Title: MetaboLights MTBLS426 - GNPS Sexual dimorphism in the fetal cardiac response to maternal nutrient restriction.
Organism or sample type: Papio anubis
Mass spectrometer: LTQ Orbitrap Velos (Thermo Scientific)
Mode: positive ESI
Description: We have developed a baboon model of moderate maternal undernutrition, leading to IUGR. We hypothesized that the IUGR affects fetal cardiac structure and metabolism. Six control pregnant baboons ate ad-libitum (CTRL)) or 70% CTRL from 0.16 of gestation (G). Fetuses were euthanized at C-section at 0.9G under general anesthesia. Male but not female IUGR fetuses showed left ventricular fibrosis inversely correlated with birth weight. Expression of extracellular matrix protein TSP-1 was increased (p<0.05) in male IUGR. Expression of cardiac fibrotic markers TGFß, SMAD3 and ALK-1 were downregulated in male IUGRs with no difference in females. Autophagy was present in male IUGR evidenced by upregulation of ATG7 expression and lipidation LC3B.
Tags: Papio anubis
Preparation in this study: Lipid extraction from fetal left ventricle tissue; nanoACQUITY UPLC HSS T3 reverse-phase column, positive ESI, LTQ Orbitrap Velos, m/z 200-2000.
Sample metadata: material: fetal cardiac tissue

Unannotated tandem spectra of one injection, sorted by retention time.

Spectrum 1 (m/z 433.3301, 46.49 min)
(85.0664,3935),(99.1345,1539),(127.0939,6445),(141.0621,7118),(148.9825,4711),(151.0797,312),(167.0271,363),(225.2184,316),(274.0448,632),(275.1397,9335),(287.2941,297),(289.0562,9999),(293.1678,3559),(307.2270,2387),(321.0796,1196),(323.0176,755),(373.3229,467),(377.3990,270),(403.4638,314),(415.4482,3091),(416.4619,2578),(425.2187,598)

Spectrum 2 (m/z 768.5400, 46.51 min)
(184.0235,1300),(267.2479,186),(341.3017,361),(342.3591,318),(343.4267,261),(361.3353,153),(392.4086,117),(625.7028,527),(626.6878,1092),(627.6714,9999),(709.6760,354),(750.7474,316)

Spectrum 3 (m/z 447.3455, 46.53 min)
(99.0697,1703),(141.0814,7280),(148.9693,565),(167.0318,137),(286.9955,184),(287.9983,303),(289.1516,9999),(307.1945,2517)

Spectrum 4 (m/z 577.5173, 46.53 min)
(93.0695,311),(95.0853,3571),(97.1009,1479),(107.0853,312),(109.1010,2590),(111.1167,732),(113.0959,167),(121.1011,1085),(123.1167,1238),(125.1326,183),(135.1168,1116),(137.1324,626),(149.1325,640),(151.1481,416),(163.1481,327),(165.1640,352),(191.1795,146),(221.2261,243),(239.2368,1229),(247.2420,663),(265.2525,1755),(577.5182,9999)

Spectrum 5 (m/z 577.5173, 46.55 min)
(121.0473,452),(123.0471,669),(134.9670,646),(137.0194,550),(149.1462,607),(151.0493,734),(163.1969,600),(165.1214,674),(177.1376,564),(187.1588,254),(191.2060,327),(239.2133,4575),(240.2915,356),(247.2510,2411),(265.2437,9999),(266.2362,460),(303.3329,512),(321.3177,3078),(503.5251,1734),(521.6700,384),(559.6703,541),(569.0807,377)

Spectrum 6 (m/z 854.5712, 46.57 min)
(184.0510,3193),(439.3222,1052),(488.4709,916),(572.4131,1194),(607.5036,995),(648.3575,1005),(655.1035,1009),(655.7710,3484),(669.7021,6830),(671.6631,2016),(689.1650,995),(709.7606,915),(713.0571,1142),(726.2477,1957),(753.6846,3098),(756.8748,1157),(767.6115,9999),(795.6761,5493),(796.8482,1161),(802.7427,978),(836.6823,8158),(837.6758,1083)

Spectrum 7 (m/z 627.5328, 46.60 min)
(159.1545,1163),(161.1266,1798),(163.1145,2154),(173.1249,1231),(175.1543,1157),(189.1953,1514),(201.1508,1047),(215.2034,993),(247.2279,2369),(265.3315,5922),(271.3405,1634),(289.3560,2885),(327.3848,980),(339.3462,8627),(340.3404,1647),(341.4171,6376),(342.4040,947),(343.3802,1016),(345.3642,9999),(371.3975,1075),(553.6173,1369),(609.7360,1174)

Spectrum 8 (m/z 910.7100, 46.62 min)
(282.9349,5009),(284.0832,620),(343.2595,509),(434.0717,256),(555.4082,281),(627.4918,262),(628.6440,1417),(629.5484,337),(649.6880,1782),(650.6364,9999),(651.6691,1377),(654.6952,280),(668.6699,638),(725.6760,1889),(765.6732,472),(768.9030,350),(836.2689,484),(850.7025,447),(851.8145,250),(867.5464,262),(892.5745,1422),(893.7526,867)

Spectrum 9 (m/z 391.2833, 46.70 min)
(71.0090,1097),(113.0251,2619),(148.9284,9999),(166.9423,2364),(195.1019,155),(261.0356,1614),(279.0916,9008),(362.4264,655),(373.3142,337),(374.2295,146)

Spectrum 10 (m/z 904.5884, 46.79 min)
(567.5357,2077),(574.7580,1806),(603.5547,5429),(604.6417,1883),(605.7349,3144),(620.4191,2262),(625.7186,2658),(649.4417,2170),(701.4875,2524),(724.3898,1734),(732.6772,1676),(779.6701,1598),(787.8112,1920),(793.9039,1633),(817.7343,3784),(819.6462,1990),(830.4965,2939),(844.5908,5161),(846.8202,9999),(882.2712,2146),(886.6644,7582),(887.9605,2519)

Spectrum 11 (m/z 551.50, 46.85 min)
(123.1027,420),(125.1253,144),(137.1024,395),(139.0214,116),(151.1057,379),(165.0670,154),(221.2620,466),(239.2071,4101),(240.2522,206),(257.2694,177),(295.3170,109),(439.3114,1382),(469.4377,294),(491.5983,110),(495.3365,9999),(496.3543,130),(533.6509,428)

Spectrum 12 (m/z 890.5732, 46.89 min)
(341.3235,1193),(583.8045,1478),(609.0917,1517),(610.7830,1280),(626.4041,1589),(630.7129,1913),(631.5870,1307),(648.8036,1468),(651.7976,2390),(749.6705,1572),(759.8681,1897),(787.7867,2202),(800.5515,1285),(805.7509,2556),(810.8009,1301),(830.6935,1653),(831.8123,6035),(832.8154,2313),(858.7238,3828),(871.7656,1664),(873.1409,5976),(873.8043,9999)

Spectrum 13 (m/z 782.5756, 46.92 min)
(184.0027,5546),(264.0739,377),(341.3217,269),(519.4537,1146),(542.4404,164),(559.5137,792),(599.6083,271),(623.6097,194),(641.6040,9999),(642.3304,217),(682.5295,284),(684.7228,120),(721.5331,224),(722.7841,165),(723.5901,1632),(724.6240,333),(739.6139,148),(764.6475,2942),(765.6569,141)

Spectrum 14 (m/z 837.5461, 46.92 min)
(95.0846,395),(103.9116,415),(113.8763,393),(116.1350,391),(144.9247,392),(184.0730,9999),(185.0764,1101),(205.9718,445),(221.8315,382),(272.7808,440),(283.2058,449),(357.7491,419),(381.1169,482),(537.5350,492),(550.5368,435),(652.5364,1916),(654.6172,1972),(665.5815,382),(778.6173,723),(807.1118,401)

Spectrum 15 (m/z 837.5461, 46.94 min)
(184.0580,297),(481.2341,111),(500.4341,103),(577.6526,177),(626.7143,119),(651.6597,943),(652.6611,9999),(654.6995,107),(696.5858,144),(725.6658,162),(739.7557,124),(750.6871,247),(763.5803,199),(778.6713,2108),(779.7010,2378),(805.6149,112),(819.6049,502),(822.9169,176)

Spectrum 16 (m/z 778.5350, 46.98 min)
(183.9723,1588),(185.0683,157),(269.2415,266),(292.3456,135),(320.3833,175),(359.3071,252),(361.2846,4299),(390.2979,493),(400.2921,194),(418.3239,9999),(420.3419,159),(492.3368,537),(538.3632,883),(583.5782,776),(637.6883,861),(655.7014,144),(717.6882,126),(719.5517,215),(735.6351,350),(742.8323,196),(760.0761,428),(760.7329,5566)

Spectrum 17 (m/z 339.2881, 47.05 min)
(93.0695,1074),(95.0852,3733),(97.0645,690),(97.1009,2773),(107.0852,1516),(109.1009,2490),(111.0802,572),(111.1167,976),(121.1011,3200),(123.1167,914),(125.0960,579),(135.1167,2895),(139.1118,533),(149.1324,1429),(151.1479,281),(153.1279,450),(163.1477,735),(165.1640,329),(177.1633,305),(247.2418,705),(265.2526,667),(339.2891,9999)

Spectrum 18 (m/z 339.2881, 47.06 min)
(85.0862,1387),(95.0718,1880),(97.0295,1878),(107.0808,561),(109.0673,1384),(121.1109,2347),(123.1502,1961),(125.0579,719),(135.1035,2174),(137.0861,759),(139.1840,498),(149.1058,1456),(151.1455,768),(165.1669,620),(171.1554,446),(177.1279,708),(181.1494,609),(205.2274,677),(247.2074,4643),(265.2473,9999),(297.2554,614),(321.3190,2308)

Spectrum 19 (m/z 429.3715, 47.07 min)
(95.0853,230),(149.0960,669),(163.1116,1848),(165.0909,9999),(175.1116,484),(177.0908,842),(191.1067,983),(201.1270,313),(205.1222,1377),(219.1379,1103),(233.1533,622),(247.1690,367),(261.1846,361),(275.2000,367),(289.2159,425),(303.2315,450),(317.2470,313),(331.2633,225),(373.3095,314),(401.3410,518),(411.3618,425),(429.3720,5380)

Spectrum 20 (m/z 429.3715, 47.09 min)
(149.0783,507),(163.0843,1659),(165.0458,9999),(175.1485,988),(177.0520,485),(189.1653,466),(191.1209,801),(201.1455,461),(205.0996,2259),(215.2287,683),(219.1904,947),(233.2318,504),(275.2746,362),(289.2331,401),(303.2824,443),(317.3599,399),(319.1292,427),(341.1866,340),(345.3791,425),(359.3821,636),(373.4119,534),(401.4395,2529)

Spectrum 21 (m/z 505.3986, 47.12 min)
(128.1221,701),(128.9852,1358),(153.1822,2233),(179.1888,743),(247.2704,605),(265.2978,1015),(277.3359,663),(293.9191,1064),(314.0827,1614),(355.2072,584),(417.1155,674),(426.3731,602),(447.4598,3400),(462.5648,2881),(469.6801,1811),(478.5474,655),(486.6880,701),(487.6751,9999),(488.5711,2550),(489.5874,582),(497.1090,3634),(499.0251,620)

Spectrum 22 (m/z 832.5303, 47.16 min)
(93.0692,251),(95.0852,301),(98.9836,146),(99.0438,348),(109.1008,198),(120.9659,229),(121.1013,145),(123.1160,175),(124.9996,742),(137.0587,141),(146.9813,219),(173.0806,213),(184.0730,9999),(207.9978,428),(267.2677,176),(304.1678,326),(310.3106,222),(341.3044,1559),(395.3143,373),(439.3412,1711),(477.3553,135),(649.5160,344)

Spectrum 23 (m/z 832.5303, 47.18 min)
(184.0133,707),(304.2523,875),(341.3130,2413),(439.4088,9999),(477.4984,1019),(485.4518,847),(499.5872,424),(562.5001,746),(580.4114,2077),(591.5175,380),(626.3056,2032),(634.4736,480),(637.6520,440),(640.5407,1014),(647.7101,1153),(649.4281,349),(673.6396,320),(691.6357,561),(734.6902,495),(742.5864,473),(773.7151,1341),(814.7361,1410)

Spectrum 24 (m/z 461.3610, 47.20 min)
(85.0708,2954),(97.1224,272),(99.0402,3156),(141.0353,5331),(149.0321,914),(155.0790,2473),(167.0078,912),(191.1143,305),(221.2275,458),(289.1134,3784),(291.3348,509),(303.1534,3469),(307.1675,6669),(317.3417,275),(321.1908,5815),(373.3760,506),(401.4868,619),(403.3383,1044),(411.4603,697),(429.4292,9999),(433.5131,433),(443.4765,1142)

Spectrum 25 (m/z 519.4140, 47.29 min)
(127.9729,162),(249.2666,252),(264.3320,213),(278.0546,2505),(279.1675,1542),(280.3053,248),(323.2820,166),(340.6627,228),(393.3635,290),(429.4504,180),(433.5114,229),(445.5060,161),(459.5584,734),(461.4298,345),(465.4425,168),(475.6670,186),(477.1528,285),(499.7405,508),(501.5764,9999),(502.3553,754),(503.2091,186),(510.8245,383)

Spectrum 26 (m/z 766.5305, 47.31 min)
(184.0101,1278),(267.2260,420),(341.2965,1230),(388.4531,138),(403.4273,185),(406.2862,202),(526.4207,237),(625.5928,9999),(707.6907,217),(723.6712,171),(748.5643,452),(749.6413,116)

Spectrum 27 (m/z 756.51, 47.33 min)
(183.9818,9999),(184.9488,1038),(186.1408,305),(364.2964,316),(375.3249,306),(418.3131,308),(419.4030,497),(420.4058,380),(438.4971,222),(501.4798,290),(502.4551,242),(516.4034,520),(518.6149,211),(536.5582,240),(573.6616,951),(597.6396,323),(602.8704,271),(615.6801,3205),(695.8207,248),(697.6086,6269),(721.7255,205),(738.6384,3366)

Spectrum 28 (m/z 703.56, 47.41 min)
(184.0361,9999),(185.0140,2458),(186.0509,1211),(605.6321,120),(685.6927,1825)

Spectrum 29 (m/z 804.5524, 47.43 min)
(184.0148,9154),(184.8800,276),(361.3341,2489),(387.3593,1040),(416.4039,334),(418.3449,1252),(444.3674,6616),(518.3444,500),(538.4128,959),(564.5147,214),(605.6364,208),(609.5633,998),(619.7131,1084),(621.6556,512),(663.6898,734),(745.6083,2519),(746.5933,173),(761.6238,734),(768.7734,193),(770.7352,180),(786.6784,9999),(787.7654,304)

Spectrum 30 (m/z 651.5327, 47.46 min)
(91.0538,9999),(93.0695,6137),(95.0852,9608),(97.1009,2671),(105.0697,5932),(107.0852,3147),(109.1009,5195),(117.0697,5649),(119.0853,5473),(121.1011,1794),(123.1167,2539),(129.0697,3066),(131.0854,8251),(133.1010,3818),(135.1165,1228),(143.0855,2597),(145.1011,4179),(147.1167,1444),(157.1012,1985),(159.1166,2705),(171.1167,1369),(651.5367,1446)

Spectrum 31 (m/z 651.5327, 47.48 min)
(143.0200,790),(157.0615,809),(159.1109,588),(167.0894,765),(169.1574,1194),(171.1970,785),(173.1100,786),(181.0727,652),(183.1169,681),(185.1479,1338),(197.1255,770),(199.1796,1103),(211.1514,1023),(213.1052,1161),(225.1472,814),(239.2667,641),(267.3040,813),(293.3631,852),(325.3849,556),(341.3766,9999),(367.3322,1858),(633.7128,637)

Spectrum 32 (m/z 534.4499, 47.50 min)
(238.2412,1115),(263.2777,685),(269.2803,501),(364.3973,1244),(380.2867,515),(384.7650,732),(386.4105,528),(424.0128,498),(433.7014,742),(444.4665,613),(446.4694,833),(461.4290,906),(474.5376,1459),(489.3232,591),(492.7850,1074),(498.5510,602),(508.4059,565),(516.5020,9999),(517.4700,1730),(518.5515,895),(525.6313,1376),(526.5702,798)

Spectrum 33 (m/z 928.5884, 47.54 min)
(508.2180,4489),(520.3794,3259),(628.9207,3608),(644.0572,3972),(651.7195,7616),(731.5508,3867),(752.4429,3149),(757.1770,3640),(760.4631,3801),(766.6495,6264),(828.3876,5410),(851.8488,4118),(853.1223,3554),(857.6502,9418),(858.8615,5566),(869.6299,8461),(870.7774,4069),(877.6015,3425),(885.1100,4470),(893.7679,6030),(911.0178,9999),(911.7489,9408)

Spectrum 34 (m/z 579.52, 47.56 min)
(123.0176,962),(134.9951,760),(136.0895,719),(137.0234,858),(149.0908,705),(151.1698,1234),(163.1553,755),(165.1321,804),(166.1392,876),(239.2176,4424),(240.2178,4696),(247.2087,1851),(248.3079,2639),(265.2513,9999),(266.2441,9528),(267.2476,1605),(321.2882,2361),(322.3105,3113),(323.3618,965),(504.6132,2068),(505.6145,1108),(561.5659,1178)

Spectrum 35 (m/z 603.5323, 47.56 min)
(93.0694,815),(95.0852,3925),(97.1008,2203),(107.0852,785),(109.1009,3105),(111.0804,221),(111.1166,1185),(113.0961,258),(121.1010,2325),(123.1166,1226),(135.1167,2337),(137.1322,604),(149.1322,1366),(151.1481,648),(153.1274,221),(163.1480,671),(165.1636,422),(177.1637,341),(191.1787,218),(247.2421,1442),(265.2522,3269),(603.5333,9999)

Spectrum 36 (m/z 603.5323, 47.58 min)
(135.0207,749),(137.1308,246),(149.0051,552),(163.0845,446),(165.2151,347),(177.1615,398),(191.1655,216),(209.1650,225),(219.1918,287),(247.2776,2387),(263.2930,226),(265.2561,9999),(319.2994,409),(321.3617,2722),(511.7376,406),(529.6777,2192),(543.7928,489),(547.6695,531),(558.5914,265),(567.8634,212),(585.5813,870),(587.2198,572)

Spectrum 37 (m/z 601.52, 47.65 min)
(239.2972,283),(243.2628,264),(247.2570,287),(261.3048,339),(263.3230,483),(265.3346,601),(271.2761,655),(313.3351,9999),(314.3774,420),(317.3238,387),(319.3967,625),(321.3818,225),(339.4140,447),(341.4045,2651),(345.4131,607),(467.4128,261),(470.4060,466),(499.5344,262),(527.6516,290),(545.7112,221),(583.6198,1132),(584.6248,1023)

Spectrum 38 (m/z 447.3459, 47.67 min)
(85.0573,1959),(99.0435,1418),(141.0558,6738),(148.9646,1191),(167.0431,186),(287.2646,169),(289.1042,9999),(307.2094,2422)

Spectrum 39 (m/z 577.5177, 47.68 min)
(93.0695,382),(95.0852,3359),(97.1009,1448),(99.0801,129),(107.0852,372),(109.1010,2492),(111.1167,728),(121.1011,1241),(123.1167,1306),(125.1325,204),(135.1168,1349),(137.1325,513),(149.1325,762),(151.1481,462),(163.1480,274),(165.1635,368),(177.1632,133),(221.2263,186),(239.2368,1100),(247.2419,682),(265.2523,1654),(577.5184,9999)

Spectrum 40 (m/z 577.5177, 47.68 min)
(121.0649,370),(123.0050,534),(125.0107,231),(134.9997,1080),(137.0344,755),(149.0153,637),(151.0559,775),(163.1150,469),(165.1222,663),(177.0838,277),(195.1510,210),(221.1966,477),(237.1926,490),(239.1829,4957),(247.2224,1965),(265.2021,9999),(297.3315,217),(303.2356,371),(321.2905,2378),(323.2960,245),(521.5428,442),(559.5699,272)

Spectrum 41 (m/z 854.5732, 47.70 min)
(184.0617,3286),(221.8864,8686),(385.3239,1056),(537.6386,1086),(583.6710,2654),(588.4941,1084),(610.5449,1709),(611.7154,1124),(635.2580,1327),(655.6550,1575),(669.6711,3154),(677.6743,1412),(713.7305,1716),(747.5820,1662),(753.5464,9999),(767.5251,6513),(768.6777,1274),(794.6155,1142),(795.6829,2309),(796.6335,8720),(822.7126,2851),(836.7915,6772)

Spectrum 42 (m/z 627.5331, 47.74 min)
(143.0960,580),(145.1390,1120),(159.0878,749),(173.1219,572),(175.1414,549),(201.2340,921),(203.1696,1197),(215.1998,718),(239.2242,884),(241.2952,546),(243.2232,597),(269.3283,601),(271.3292,723),(297.3164,1148),(313.3398,2868),(315.3275,793),(339.3553,9999),(341.3779,5590),(345.4029,853),(371.3600,3454),(609.6472,558),(610.6008,547)

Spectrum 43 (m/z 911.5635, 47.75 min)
(171.1159,483),(184.0745,590),(185.1326,475),(197.1297,693),(199.1489,761),(211.1470,550),(213.1633,912),(227.1787,724),(267.2086,664),(269.2265,2234),(283.0186,3733),(283.2421,1240),(284.0226,745),(293.2263,3942),(311.2366,6225),(341.3043,9999),(349.2531,471),(367.2627,9438),(385.2734,1500),(395.3156,878),(651.5327,6196),(669.5407,1022)

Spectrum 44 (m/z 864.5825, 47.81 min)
(184.0513,429),(258.0879,2846),(324.3975,475),(565.7227,422),(566.3948,427),(568.4401,9999),(577.5817,559),(594.4182,391),(604.8053,699),(607.5399,1969),(622.5412,587),(679.6647,1998),(733.8447,387),(763.6342,1128),(782.7858,1421),(795.6309,381),(804.7747,779),(805.7083,1188),(806.7842,2561),(832.5909,1601),(846.7264,2319),(847.6611,482)

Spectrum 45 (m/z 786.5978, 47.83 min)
(184.0244,5400),(184.9356,253),(522.5851,116),(601.6745,9999),(644.7648,118),(645.6505,2329),(688.7200,282),(726.6187,106),(767.8514,118),(768.7631,1246)

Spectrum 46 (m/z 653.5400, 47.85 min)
(142.9686,2270),(145.1480,2598),(159.1342,2237),(169.0454,2264),(173.0919,2216),(183.1449,2872),(187.0463,3285),(201.1664,2430),(203.2028,2729),(211.1040,2324),(215.2426,3109),(265.3014,5736),(269.2278,2268),(339.3304,8147),(341.3731,9999),(342.3996,9189),(367.4037,2477),(371.3955,6527),(579.7670,3368),(595.5901,2866),(611.5067,4270),(636.5441,3383)

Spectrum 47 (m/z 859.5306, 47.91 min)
(264.9551,243),(283.0200,9999),(413.3919,576),(441.2936,191),(469.4014,890),(521.3831,448),(577.6497,4497),(595.5087,421),(599.6223,4392),(603.4218,378),(606.5203,303),(607.5339,588),(617.6779,655),(621.5560,352),(652.6494,254),(653.5965,417),(674.7399,188),(697.6877,303),(715.6440,218),(772.7775,168),(799.6929,194),(841.7037,1009)

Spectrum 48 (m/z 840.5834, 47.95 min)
(184.0605,1830),(235.9391,799),(257.9994,6122),(324.3491,648),(400.3940,842),(480.3510,1782),(554.6042,751),(568.4388,677),(569.5188,709),(570.5042,3830),(583.5755,4602),(605.7030,1294),(655.6678,9999),(657.5862,882),(725.6980,751),(739.5482,1103),(780.6623,2025),(781.7137,1606),(782.7365,1742),(806.0679,671),(808.7196,2776),(822.6827,5576)

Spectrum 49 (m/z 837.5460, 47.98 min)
(97.9279,239),(119.1585,257),(122.0861,244),(125.0000,398),(184.0730,9999),(185.0767,1222),(262.0479,440),(289.1497,292),(328.3457,368),(339.0665,286),(447.2215,254),(480.9715,260),(605.9158,273),(652.5325,1538),(653.5099,442),(654.5135,5429),(770.3274,297),(778.5217,644)

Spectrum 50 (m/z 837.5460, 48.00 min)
(183.9842,355),(577.6614,451),(578.6334,116),(591.6807,158),(596.1932,162),(624.5297,312),(637.7103,190),(638.6022,115),(651.6756,1210),(652.6513,9999),(654.7401,191),(725.6872,161),(739.5903,251),(761.7423,136),(763.0954,410),(777.7743,396),(778.5928,4687),(779.5425,231),(780.2821,313),(805.6962,202),(819.6767,854),(826.1369,299)

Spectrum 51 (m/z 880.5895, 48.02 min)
(184.0479,3166),(287.1138,4057),(538.7629,1756),(556.7338,9525),(577.7190,2350),(579.3924,1330),(597.4407,1470),(603.5916,1802),(610.3776,1166),(681.9379,1283),(694.8563,1238),(695.7430,1759),(718.5771,1859),(748.7468,1156),(779.0432,1844),(793.6530,2378),(820.8394,2157),(821.6962,2998),(822.7865,9999),(823.5961,2583),(848.5281,1356),(862.7453,8344)

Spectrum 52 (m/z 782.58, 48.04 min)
(183.9669,9999),(184.9009,609),(324.3616,193),(341.4090,157),(480.4823,155),(491.4655,216),(509.5017,402),(519.4885,460),(542.4370,237),(583.6022,2634),(599.5939,319),(601.7437,204),(641.6116,5082),(663.7010,209),(670.6136,255),(681.6543,541),(694.5933,158),(721.6254,165),(722.6198,225),(723.5992,1443),(739.5865,175),(764.6110,3222)

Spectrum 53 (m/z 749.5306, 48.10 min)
(184.0811,4221),(185.1638,1130),(339.4087,662),(359.3819,1167),(364.2552,1018),(365.4383,657),(388.3024,2494),(390.3369,3706),(391.3887,2939),(493.4009,543),(564.5895,664),(577.6901,9999),(608.6746,1451),(623.7524,482),(646.5140,526),(651.7011,954),(663.8360,495),(670.6281,506),(690.6928,1587),(717.0082,842),(731.6819,3896),(732.7191,478)

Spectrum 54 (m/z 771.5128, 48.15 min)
(95.0853,146),(109.1010,125),(176.9921,352),(184.0732,1418),(185.0767,150),(195.0027,9999),(239.2369,138),(265.2523,171),(507.2663,111),(515.2740,179),(577.5182,2373),(599.5005,545),(617.5095,126),(771.5166,147)

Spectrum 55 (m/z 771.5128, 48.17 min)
(176.9122,159),(184.0111,1085),(194.9595,9647),(362.3749,130),(415.3148,112),(433.3339,101),(441.3407,300),(459.3115,231),(489.3146,277),(507.3357,560),(515.4321,565),(533.2975,245),(577.6215,8300),(599.5914,9999),(617.7076,1011),(630.7018,277),(673.6871,160),(697.6109,779),(715.5674,573),(725.6506,112),(753.5818,1274)

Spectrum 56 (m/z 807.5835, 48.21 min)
(184.0019,9999),(185.0550,901),(186.0410,206),(231.0114,257),(342.3146,187),(522.4742,412),(526.3992,185),(540.3727,552),(568.5208,188),(577.5912,673),(578.5651,442),(585.6010,1831),(623.6168,3491),(649.7589,200),(666.5046,228),(667.6431,4436),(708.5999,339),(710.8591,201),(748.5892,417),(749.6089,1242),(789.6462,490),(790.7029,4687)

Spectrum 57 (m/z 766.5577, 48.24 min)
(184.0090,6425),(184.8361,155),(201.1874,168),(267.2442,443),(344.3310,229),(346.3288,221),(364.3527,161),(375.4107,549),(390.2238,256),(392.4055,333),(403.4651,499),(406.4493,150),(500.5356,146),(526.3903,745),(557.6821,162),(577.7405,535),(594.8055,167),(625.6502,9999),(707.5808,210),(734.7356,606),(748.6556,2033),(749.5955,594)

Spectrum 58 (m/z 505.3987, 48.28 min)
(120.0913,547),(179.1235,463),(188.9280,458),(221.1645,418),(277.2778,1654),(294.0907,572),(309.2524,419),(358.9920,442),(363.3484,819),(365.3140,404),(381.2523,662),(417.3576,558),(445.5075,2015),(447.5022,599),(448.4561,467),(457.7002,717),(460.5293,884),(467.5186,889),(485.3817,781),(487.5133,9999),(488.4461,2514),(497.3484,1665)

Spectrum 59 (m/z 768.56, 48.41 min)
(184.0170,6699),(184.9693,604),(186.0861,174),(262.1018,230),(269.2910,318),(343.3401,228),(361.3343,4243),(405.3188,217),(408.4277,484),(500.4458,558),(502.5176,200),(527.5870,158),(528.5328,253),(551.6385,655),(591.5890,223),(627.6569,9999),(670.8118,143),(697.5821,130),(709.8361,206),(725.4286,149),(750.6957,1898),(751.6902,257)

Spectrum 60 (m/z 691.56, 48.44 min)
(124.9998,334),(184.0731,9999),(185.0767,2829),(186.0775,1318)

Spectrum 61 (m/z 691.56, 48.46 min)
(184.0255,9999),(185.0292,2827),(186.0127,1272),(672.7623,381),(673.7094,1399)

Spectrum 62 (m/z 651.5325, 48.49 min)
(91.0539,3884),(93.0695,2846),(95.0852,4626),(97.1009,1711),(105.0696,3039),(107.0852,1605),(109.1010,3264),(111.1166,996),(117.0697,2973),(119.0854,3056),(121.1010,1246),(123.1166,1459),(129.0698,1337),(131.0854,3974),(133.1012,1774),(143.0855,1326),(145.1011,2578),(157.1011,1188),(159.1168,1656),(201.1630,969),(341.3039,1647),(651.5339,9999)

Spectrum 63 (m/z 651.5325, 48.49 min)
(145.0152,920),(155.0723,715),(157.0525,652),(159.0377,646),(161.1501,600),(171.0539,890),(181.0813,720),(183.0280,1072),(185.1741,1005),(195.1100,588),(199.0988,804),(201.1118,814),(209.0860,617),(211.0716,993),(213.1836,992),(223.1384,654),(225.2018,590),(267.2464,842),(293.2390,904),(311.3280,578),(341.3602,9999),(367.2339,1484)
